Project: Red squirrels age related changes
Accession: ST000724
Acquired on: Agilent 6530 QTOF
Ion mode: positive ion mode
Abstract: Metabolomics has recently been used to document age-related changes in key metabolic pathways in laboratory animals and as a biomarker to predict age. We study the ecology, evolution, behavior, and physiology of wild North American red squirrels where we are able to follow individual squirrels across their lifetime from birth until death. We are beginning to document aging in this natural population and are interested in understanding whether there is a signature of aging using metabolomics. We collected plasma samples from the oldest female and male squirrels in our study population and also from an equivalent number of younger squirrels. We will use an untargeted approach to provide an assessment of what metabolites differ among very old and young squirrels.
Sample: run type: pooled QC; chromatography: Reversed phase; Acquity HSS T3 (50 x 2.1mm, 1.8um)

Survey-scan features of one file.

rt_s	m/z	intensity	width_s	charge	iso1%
33	748.859	6.7e3	2	-	-
33	884.833	5.9e3	2	-	-
33	424.898	5.6e3	2	-	-
33	177.060	5.5e3	4	-	-
33	356.912	4.1e3	3	-	-
33	155.079	4.0e3	4	-	-
33	492.885	3.8e3	3	-	-
33	560.871	3.8e3	3	-	-
33	764.837	3.7e3	2	-	-
33	696.849	3.1e3	2	-	-
33	929.825	3.1e3	2	-	-
33	900.810	2.9e3	2	-	-
33	410.919	2.6e3	2	-	-
33	446.888	1.2e4	3	-	-
33	378.901	1.1e4	3	-	-
33	327.051	7.3e3	3	-	-
33	582.865	5.2e3	2	-	-
33	531.015	3.6e3	3	-	-
33	793.850	3.1e3	2	1	60
33	432.919	3.0e3	2	-	-
33	463.028	2.9e3	3	-	-
33	599.001	2.3e3	2	-	-
34	174.937	5.9e3	3	-	-
34	106.950	5.5e3	3	-	-
34	244.924	3.2e3	2	-	-
34	354.895	7.5e3	2	-	-
35	400.827	1.0e4	3	-	-
35	402.824	8.8e3	3	-	-
35	342.868	8.4e3	2	-	-
35	468.815	6.4e3	2	-	-
35	344.866	6.2e3	2	-	-
35	596.759	5.2e3	2	-	-
35	148.934	5.1e3	3	-	-
35	538.798	4.7e3	2	-	-
35	334.836	4.8e3	3	-	-
35	200.041	4.3e3	4	-	-
35	276.879	4.1e3	3	-	-
35	704.640	3.3e3	2	-	-
35	520.737	3.1e3	2	-	-
35	404.819	2.8e3	2	-	-
